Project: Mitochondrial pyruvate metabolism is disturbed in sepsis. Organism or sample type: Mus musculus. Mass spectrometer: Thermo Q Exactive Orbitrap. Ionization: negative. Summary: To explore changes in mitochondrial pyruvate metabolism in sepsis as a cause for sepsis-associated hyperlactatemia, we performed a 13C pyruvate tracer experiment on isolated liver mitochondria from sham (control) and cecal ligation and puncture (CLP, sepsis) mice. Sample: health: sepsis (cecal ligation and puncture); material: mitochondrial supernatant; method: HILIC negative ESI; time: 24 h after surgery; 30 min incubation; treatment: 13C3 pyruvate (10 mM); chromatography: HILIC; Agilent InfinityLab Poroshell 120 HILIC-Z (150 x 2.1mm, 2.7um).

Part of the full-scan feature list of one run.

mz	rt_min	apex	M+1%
277.143	27.90	4.2e5	-
498.354	27.91	1.2e6	31
451.353	27.91	3.8e5	-
405.259	27.91	3.7e5	-
104.043	27.91	3.4e5	-
445.199	27.93	4.6e5	-
469.364	27.93	3.5e5	-
294.242	27.93	1.4e6	-
336.216	27.93	6.7e5	-
395.363	27.93	6.1e5	-
208.097	27.93	5.7e5	-
455.384	27.93	4.2e5	-
237.160	27.94	3.1e5	-
375.277	27.95	5.2e6	21
308.222	27.95	2.4e6	20
335.269	27.95	9.0e5	-
213.197	27.95	9.0e5	-
401.279	27.95	4.6e5	-
313.237	27.95	4.3e5	-
211.181	27.95	4.1e5	-
315.170	27.95	3.8e5	-
257.165	27.96	3.2e5	-
196.170	27.97	3.3e5	-
319.214	27.97	3.1e5	-
405.238	27.97	3.0e5	-
171.139	27.98	4.0e6	12
413.337	27.98	4.2e5	-
281.142	27.98	4.0e5	-
134.025	27.98	3.7e5	-
481.328	27.99	1.1e6	28
427.353	27.99	4.2e5	-
428.312	28.00	6.4e5	-
283.238	28.01	2.3e6	18
396.274	28.01	1.6e6	-
284.222	28.02	7.5e6	-
483.307	28.02	4.8e5	-
343.258	28.03	3.9e6	19
383.326	28.03	6.8e5	-
229.180	28.03	4.2e5	-
244.191	28.03	3.8e5	-
356.278	28.03	3.5e5	-
323.232	28.04	3.0e6	20
383.253	28.04	1.7e6	-
382.258	28.04	8.2e5	-
369.310	28.04	4.8e5	-
397.277	28.04	4.3e5	-
389.256	28.04	3.6e5	-
353.279	28.05	1.7e6	26
359.253	28.05	1.3e6	18
401.328	28.05	8.9e5	-
413.301	28.06	2.3e6	28
263.212	28.06	1.6e6	-
479.312	28.06	1.1e6	30
439.280	28.06	4.6e5	-
324.253	28.07	3.9e5	-
353.250	28.07	3.0e5	-
339.299	28.08	3.3e6	21
360.237	28.08	1.4e6	25
357.237	28.09	3.3e6	-
325.211	28.09	1.3e6	23
262.180	28.09	1.3e6	-
385.233	28.09	5.1e5	-
321.225	28.09	3.9e5	-
384.257	28.09	3.4e5	-
249.149	28.10	1.3e6	-
260.164	28.10	4.3e5	-
102.056	28.10	3.1e5	-
437.265	28.10	3.0e5	-
285.206	28.11	1.3e6	-
317.198	28.11	9.0e5	-
315.263	28.11	4.8e5	-
391.258	28.11	3.8e5	-
281.222	28.12	8.6e6	18
309.206	28.12	1.4e6	-
320.221	28.13	1.8e6	-
412.317	28.13	5.8e5	-
508.375	28.13	3.5e5	-
341.242	28.14	7.1e6	18
246.113	28.14	8.9e5	-
268.227	28.14	8.1e5	-
358.241	28.14	6.5e5	-
319.195	28.14	3.4e5	-
356.206	28.14	3.2e5	-
299.232	28.15	4.9e6	-
383.290	28.15	6.3e5	-
267.178	28.15	3.0e5	-
139.076	28.16	3.2e6	-
328.247	28.16	2.5e6	-
329.214	28.16	3.7e5	-
318.182	28.16	2.7e6	18
509.359	28.16	1.0e6	-
384.237	28.16	8.6e5	-
456.307	28.16	5.6e5	-
331.230	28.18	6.6e5	-
400.269	28.18	5.8e5	-
282.214	28.19	3.3e5	-
510.363	28.19	3.2e5	-
86.061	28.19	3.0e5	-
126.092	28.20	5.1e5	-
329.251	28.20	4.9e5	-
